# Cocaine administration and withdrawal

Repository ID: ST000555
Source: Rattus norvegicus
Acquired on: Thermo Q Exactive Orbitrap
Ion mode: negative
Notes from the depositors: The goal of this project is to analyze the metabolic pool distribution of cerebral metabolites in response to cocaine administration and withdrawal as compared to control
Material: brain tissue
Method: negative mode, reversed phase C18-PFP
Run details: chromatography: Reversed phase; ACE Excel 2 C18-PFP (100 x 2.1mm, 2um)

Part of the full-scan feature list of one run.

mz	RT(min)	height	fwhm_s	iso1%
233.0	0.55	8.2e4	2	11
133.1	0.58	5.0e4	2	4
96.9	0.58	7.2e5	2	1
171.0	0.58	6.3e5	2	4
269.0	0.58	4.8e5	2	5
292.9	0.58	4.0e5	2	-
366.7	0.58	3.5e5	2	6
147.0	0.58	2.6e5	2	-
117.0	0.58	2.6e5	2	5
259.0	0.58	1.7e5	3	-
356.9	0.58	1.5e5	2	9
390.7	0.58	1.4e5	2	-
343.0	0.58	1.2e5	2	-
454.7	0.58	1.0e5	2	-
440.7	0.58	8.9e4	2	-
464.7	0.58	8.2e4	2	-
430.9	0.58	7.4e4	3	-
471.9	0.58	6.9e4	2	13
243.0	0.58	6.4e4	2	-
129.0	0.58	4.9e4	2	-
528.7	0.58	4.1e4	2	-
145.0	0.59	6.9e5	2	-
300.1	0.59	2.6e5	2	8
101.0	0.59	2.2e5	2	-
397.9	0.59	1.9e5	2	24
174.1	0.59	1.1e5	2	-
495.7	0.59	8.2e4	2	-
531.6	0.59	6.6e4	1	-
605.6	0.59	4.1e4	2	-
238.0	0.60	1.6e5	2	5
475.8	0.60	6.9e4	2	30
188.1	0.60	6.8e4	2	-
377.9	0.60	5.4e4	2	-
573.7	0.60	4.9e4	2	-
574.8	0.60	3.9e4	2	-
157.0	0.60	1.3e5	2	7
280.0	0.60	9.2e4	2	-
518.9	0.60	8.8e4	2	-
426.9	0.60	7.6e4	2	22
132.0	0.60	6.0e4	2	-
660.0	0.60	4.5e4	2	-
113.1	0.60	4.3e4	2	12
378.9	0.60	4.3e4	2	-
750.9	0.60	4.0e4	2	-
800.9	0.60	4.0e4	2	49
333.1	0.61	1.9e6	2	12
146.0	0.61	1.2e6	2	-
244.0	0.61	9.2e5	2	-
140.0	0.61	4.8e5	2	3
258.1	0.61	2.0e5	2	-
323.1	0.61	1.6e5	2	-
329.0	0.61	1.6e5	2	-
464.0	0.61	1.3e5	2	-
426.8	0.61	1.1e5	2	15
281.0	0.61	1.0e5	2	-
102.1	0.61	9.0e4	2	-
604.8	0.61	8.8e4	1	-
421.0	0.61	8.5e4	2	-
565.1	0.61	7.7e4	2	32
287.0	0.61	7.6e4	2	-
561.9	0.61	7.5e4	2	-
793.9	0.61	7.3e4	2	30
128.0	0.61	5.6e4	2	-
647.0	0.61	5.2e4	2	-
744.9	0.61	4.6e4	2	-
656.9	0.61	4.6e4	4	38
885.9	0.61	3.8e4	2	-
603.9	0.61	3.8e4	3	-
218.0	0.62	2.6e5	2	8
469.9	0.62	1.7e5	2	17
220.0	0.62	9.5e4	2	-
653.0	0.62	7.5e4	1	-
358.9	0.62	7.1e4	2	-
787.9	0.62	6.0e4	2	-
154.0	0.62	5.2e4	2	-
506.0	0.62	5.1e4	2	-
835.8	0.62	5.1e4	3	-
548.0	0.62	4.5e4	2	-
541.9	0.62	4.5e4	3	-
195.0	0.62	1.2e6	2	9
165.0	0.62	2.4e5	2	-
135.0	0.62	1.4e5	2	-
302.2	0.62	6.4e4	2	28
391.0	0.62	5.8e4	2	-
606.1	0.63	1.4e5	2	21
245.0	0.64	1.9e5	2	19
236.1	0.64	6.8e4	2	-
124.0	0.64	4.6e5	4	-
104.0	0.64	1.3e5	2	-
229.0	0.64	6.8e4	2	-
131.0	0.64	6.3e4	3	-
251.0	0.64	5.0e4	2	-
292.1	0.64	4.5e4	2	-
361.0	0.64	4.4e4	3	32
183.0	0.64	3.8e4	2	-
214.0	0.65	7.4e5	2	9
88.0	0.65	1.1e5	2	-
282.8	0.65	5.7e4	2	-
389.0	0.65	5.0e4	3	38
284.0	0.65	4.9e4	3	-
488.8	0.65	4.3e4	2	-
224.0	0.65	4.0e4	5	-
450.9	0.65	3.8e4	2	-
551.1	0.65	3.8e4	3	-
145.0	0.66	9.7e5	2	-
118.0	0.66	4.1e5	2	-
332.1	0.66	2.8e5	3	-
305.1	0.66	1.8e5	3	18
318.0	0.66	1.0e5	2	18
393.9	0.66	9.5e4	2	-
286.0	0.66	9.4e4	2	-
331.2	0.66	8.6e4	2	-
400.9	0.66	6.9e4	3	-
260.9	0.66	6.0e4	4	-
311.1	0.66	5.3e4	2	-
324.2	0.66	4.4e4	3	-
370.1	0.66	4.1e4	3	-
325.0	0.66	3.7e5	3	21
298.1	0.66	1.9e5	3	24
372.1	0.66	8.2e4	1	-
117.1	0.66	7.8e4	3	-
304.0	0.66	6.3e4	2	-
393.2	0.66	4.2e4	3	-
179.0	0.67	1.8e6	2	8
186.1	0.67	7.5e5	2	11
366.1	0.67	4.4e5	2	17
185.1	0.67	3.7e5	2	-
89.0	0.67	2.8e5	2	-
359.0	0.67	2.8e5	2	21
119.0	0.67	2.0e5	2	-
101.0	0.67	1.3e5	3	-
113.0	0.67	1.0e5	2	-
143.0	0.67	8.7e4	2	-
184.1	0.67	8.5e4	2	-
396.9	0.67	7.1e4	3	-
232.1	0.67	6.5e4	2	19
404.0	0.67	6.3e4	3	-
225.1	0.67	6.1e4	2	-
374.1	0.67	4.7e4	3	-
270.1	0.67	4.7e4	3	-
149.0	0.67	4.7e4	2	-
268.0	0.67	4.7e4	3	-
435.9	0.67	4.6e4	3	-
105.1	0.67	4.4e4	3	-
93.1	0.67	4.2e4	3	-
90.1	0.67	4.1e4	2	-
279.1	0.67	4.1e4	4	-
125.0	0.67	4.1e4	4	-
161.0	0.68	2.0e5	6	-
344.0	0.68	1.8e5	2	23
351.1	0.68	1.0e5	2	-
403.9	0.68	9.0e4	4	41
380.9	0.68	7.0e4	2	-
388.1	0.68	4.9e4	3	-
403.0	0.68	4.5e4	3	-
263.1	0.68	4.5e4	3	-
222.1	0.68	4.1e4	3	-
350.2	0.68	4.0e4	2	-
128.0	0.69	2.8e5	2	-
87.0	0.69	1.8e5	2	-
164.1	0.69	1.6e5	2	-
308.1	0.69	1.2e5	2	29
376.1	0.69	1.2e5	2	16
384.9	0.69	9.9e4	2	-
315.1	0.69	9.5e4	2	18
347.0	0.69	8.1e4	2	24
266.9	0.69	6.3e4	2	-
354.0	0.69	5.8e4	2	-
353.1	0.69	5.6e4	2	-
369.0	0.69	4.8e4	2	-
155.1	0.69	4.0e4	4	-
189.1	0.69	3.9e4	4	-
379.0	0.69	6.4e4	2	-
562.9	0.69	4.6e4	2	-
524.8	0.69	4.5e4	3	-
752.9	0.69	4.0e4	2	53
167.0	0.70	4.9e6	2	7
357.0	0.70	2.3e5	2	-
373.0	0.70	2.0e5	4	-
173.1	0.70	1.6e5	5	11
540.5	0.70	9.6e4	2	-
714.7	0.70	6.0e4	2	33
882.4	0.70	5.9e4	3	40
692.6	0.70	5.2e4	2	21
904.6	0.70	5.1e4	2	-
888.8	0.70	5.0e4	2	34
546.9	0.70	4.3e4	3	-
335.0	0.70	1.5e6	2	14
221.1	0.71	5.8e4	3	-
91.0	0.72	2.1e6	2	4
340.9	0.72	5.4e5	3	14
509.0	0.72	4.9e5	2	18
154.1	0.72	3.6e5	4	-
135.0	0.72	3.2e5	2	6
515.2	0.72	1.0e5	3	29
183.0	0.72	4.7e4	2	-
387.0	0.72	4.4e4	7	-
683.0	0.72	3.1e5	2	21
496.1	0.72	1.8e5	3	19
114.0	0.73	3.1e5	2	7
